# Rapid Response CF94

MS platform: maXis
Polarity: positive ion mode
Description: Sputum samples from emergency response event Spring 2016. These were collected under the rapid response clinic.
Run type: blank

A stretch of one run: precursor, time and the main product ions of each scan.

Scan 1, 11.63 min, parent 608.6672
(282.3139,100);
(520.5776,26);
(283.3166,20);
(608.6667,17);
(454.4976,11);
(482.5384,10);
(521.5851,8);
(254.2777,8);
(153.9486,7);
(233.7475,7);
(492.5504,6);
(98.9306,6);
(510.5596,6);
(301.3224,5);
(569.4559,5);
(269.3056,5);
(313.2175,5);
(324.3568,5);
(133.0634,5);
(282.0425,5);
(255.2568,5);
(327.2206,5);
(465.5179,5);
(200.9469,5);
(144.1629,5);
(263.1258,5);
(230.1661,4);
(284.3204,4);
(306.3081,4);
(323.1494,4);
(429.2663,4);
(294.9865,4);
(606.5464,4);
(173.1006,4);
(243.2820,4);
(240.2661,4)

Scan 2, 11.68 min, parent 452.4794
(452.4793,100);
(249.1107,29);
(317.1659,15);
(139.0327,14);
(187.0368,13);
(203.0286,13);
(225.0499,13);
(163.1199,13);
(216.9213,12);
(272.0572,12);
(175.1067,12);
(252.0811,12);
(337.1246,12);
(433.2657,12);
(121.0595,12);
(156.9694,11);
(372.1627,11);
(242.2623,11);
(251.1132,11);
(217.0619,10);
(257.2611,10);
(345.8557,10);
(133.0838,10);
(124.0853,10);
(205.0815,10);
(254.2729,10);
(256.2574,10);
(277.1165,10);
(255.1136,10);
(316.1861,10);
(134.0969,9);
(325.2025,9);
(413.2613,9);
(230.2352,9);
(365.2353,9);
(217.1351,9)

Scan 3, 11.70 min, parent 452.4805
(452.4825,100);
(183.0625,13);
(228.2334,10);
(256.2742,8);
(136.9804,8);
(223.1101,7);
(351.0955,7);
(251.1544,7);
(421.3218,7);
(251.1292,7);
(277.8320,7);
(207.1335,6);
(417.9909,6);
(392.1580,6);
(265.1901,6);
(369.8620,6);
(198.1781,6);
(221.1148,6);
(286.3147,6);
(319.1233,6);
(409.3393,6);
(193.0035,5);
(148.9876,5);
(151.0766,5);
(315.1834,5);
(421.1831,5);
(181.1098,5);
(244.2563,5);
(239.0775,5);
(321.1221,5);
(225.0740,5);
(317.2052,5);
(380.3448,5);
(205.1272,5);
(324.3610,5);
(128.0849,5)

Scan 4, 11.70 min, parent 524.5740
(254.2814,100);
(282.3145,84);
(522.5598,32);
(255.2805,32);
(240.2714,21);
(464.5145,19);
(198.2185,16);
(524.5802,14);
(141.1714,14);
(241.0856,13);
(226.2527,12);
(268.2968,12);
(283.3221,12);
(466.5238,12);
(145.0400,12);
(492.5483,12);
(493.5515,12);
(436.4891,11);
(465.5237,11);
(276.0160,11);
(287.1562,11);
(141.1360,10);
(197.0759,10);
(212.2338,10);
(355.2607,10);
(521.5872,10);
(170.1942,10);
(199.2204,10);
(231.1200,9);
(236.0933,9);
(179.0612,9);
(224.2517,9);
(99.1007,9);
(124.0859,9);
(198.0746,9);
(298.3141,9)

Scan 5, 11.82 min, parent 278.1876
(234.1253,100);
(278.1857,61);
(149.0224,47);
(235.1321,34);
(248.1420,33);
(262.1596,28);
(201.1441,26);
(186.1285,23);
(206.0942,23);
(207.1221,22);
(207.1016,21);
(249.1477,20);
(165.0654,18);
(221.1169,18);
(187.1324,17);
(205.0999,17);
(219.0640,17);
(129.0719,16);
(92.0598,16);
(210.1280,16);
(263.1566,15);
(191.0849,15);
(205.1586,15);
(60.0157,14);
(132.0769,14);
(160.1181,14);
(193.1264,14);
(218.1040,14);
(228.2191,14);
(181.1125,13);
(219.9448,13);
(220.1099,13);
(125.0571,13);
(217.0709,13);
(117.0713,13);
(167.0941,13)

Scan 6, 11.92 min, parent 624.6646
(622.0287,100);
(282.3144,63);
(254.2795,36);
(520.5810,35);
(283.3121,29);
(492.5515,23);
(623.0389,23);
(265.2689,21);
(522.5931,18);
(209.1323,16);
(624.6699,16);
(95.0860,15);
(510.5572,15);
(521.5934,15);
(491.3285,14);
(620.2916,14);
(432.4186,14);
(296.3243,14);
(622.6866,14);
(313.1542,13);
(217.1120,13);
(282.2723,13);
(158.9583,13);
(286.3081,12);
(338.3672,12);
(454.4213,12);
(467.7852,12);
(270.3139,12);
(369.2012,12);
(558.0300,12);
(549.2884,12);
(387.2415,11);
(540.0131,11);
(193.0795,11);
(255.2823,11);
(622.1060,11)

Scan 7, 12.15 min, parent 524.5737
(522.5621,100);
(254.2831,96);
(282.3132,84);
(524.5782,31);
(255.2822,31);
(492.5460,26);
(226.2523,25);
(268.3036,17);
(240.2644,16);
(283.3152,15);
(464.5168,13);
(436.4832,13);
(96.0945,12);
(128.0939,12);
(493.5534,12);
(177.0455,12);
(185.2095,12);
(207.1307,11);
(387.1983,11);
(175.1464,11);
(311.1453,11);
(241.2400,11);
(242.2908,11);
(307.1436,11);
(225.9905,10);
(249.1832,10);
(298.3177,10);
(249.1079,10);
(324.1749,10);
(465.5247,10);
(191.0300,10);
(379.2138,10);
(386.2758,10);
(240.1052,9);
(181.0858,9);
(330.3166,9)

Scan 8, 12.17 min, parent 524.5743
(282.3120,100);
(522.5574,78);
(254.2813,54);
(283.3140,38);
(255.2835,29);
(524.5717,28);
(268.3058,21);
(464.5227,20);
(270.2842,16);
(492.5483,16);
(237.1082,15);
(436.4907,14);
(95.0859,13);
(506.5187,13);
(195.1313,13);
(125.0934,13);
(226.2490,12);
(421.4930,12);
(145.0878,12);
(259.1585,11);
(277.1729,11);
(389.2542,11);
(493.5526,11);
(465.5170,11);
(198.2200,10);
(352.2173,10);
(488.2618,10);
(238.1102,10);
(381.1552,10);
(224.1013,10);
(243.2879,10);
(210.1279,10);
(256.2961,10);
(368.7464,10);
(266.3208,9);
(307.2478,9)

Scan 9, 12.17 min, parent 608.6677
(282.3139,100);
(520.5823,26);
(283.3178,19);
(608.6622,9);
(521.5813,9);
(538.5847,9);
(492.5395,9);
(335.1531,8);
(280.0395,7);
(522.5250,7);
(554.5834,7);
(270.3192,7);
(467.3420,7);
(292.1560,7);
(324.8013,7);
(254.2857,7);
(282.7838,6);
(268.2990,6);
(311.2958,6);
(303.8913,6);
(328.3647,6);
(230.1388,6);
(268.2554,6);
(107.0869,6);
(305.1921,6);
(478.5481,6);
(248.1298,6);
(237.2307,6);
(97.1044,6);
(300.0606,6);
(393.1385,6);
(444.3835,6);
(520.6613,6);
(225.1067,6);
(285.3165,6);
(420.0048,6)

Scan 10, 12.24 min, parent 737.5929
(253.0698,100);
(254.0721,24);
(181.0487,20);
(209.0786,17);
(271.0835,10);
(218.1207,9);
(153.0485,9);
(139.1548,8);
(163.0791,8);
(191.8771,8);
(225.0800,7);
(335.1862,7);
(236.0698,7);
(384.2120,6);
(285.1355,6);
(191.0767,6);
(208.0615,6);
(272.0773,6);
(325.1563,6);
(407.2630,6);
(466.3632,6);
(161.0577,5);
(369.1783,5);
(733.9698,5);
(109.0976,5);
(213.0745,5);
(226.0861,5);
(230.9418,5);
(500.1134,5);
(457.2392,5);
(207.0690,5);
(382.8923,5);
(436.4872,5);
(235.0582,5);
(735.3545,5);
(409.7337,5)

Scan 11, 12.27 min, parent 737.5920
(253.0695,100);
(181.0480,32);
(254.0741,23);
(207.0631,21);
(163.0794,16);
(225.0772,13);
(382.0606,12);
(271.0883,11);
(421.2203,11);
(226.9599,10);
(175.1413,9);
(124.0878,9);
(209.0788,9);
(235.0634,9);
(236.0630,9);
(297.0044,9);
(153.0525,9);
(243.0930,9);
(151.1109,8);
(268.9129,8);
(735.4735,8);
(177.1118,8);
(210.0848,8);
(670.5492,8);
(216.9277,8);
(150.1035,7);
(185.0744,7);
(191.0659,7);
(604.5609,7);
(255.0688,7);
(349.2138,7);
(349.1543,7);
(181.0826,7);
(508.0755,7);
(533.2925,7);
(285.1524,6)

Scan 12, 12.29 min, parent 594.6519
(282.3159,100);
(254.2826,62);
(268.2970,47);
(482.5279,42);
(538.5997,36);
(539.5952,35);
(594.6459,33);
(226.2499,28);
(255.2851,27);
(592.6634,26);
(277.1419,21);
(510.5579,19);
(259.1329,19);
(449.3038,19);
(315.2185,18);
(521.6022,18);
(158.1571,17);
(492.5450,17);
(184.0615,17);
(369.0594,17);
(185.9784,16);
(227.2510,16);
(296.3285,16);
(351.1623,16);
(478.5291,16);
(309.1112,16);
(339.1570,16);
(378.2425,16);
(509.5767,16);
(323.0768,16);
(592.5982,16);
(124.0920,15);
(183.1404,15);
(258.2729,15);
(283.3204,15);
(315.3526,15)
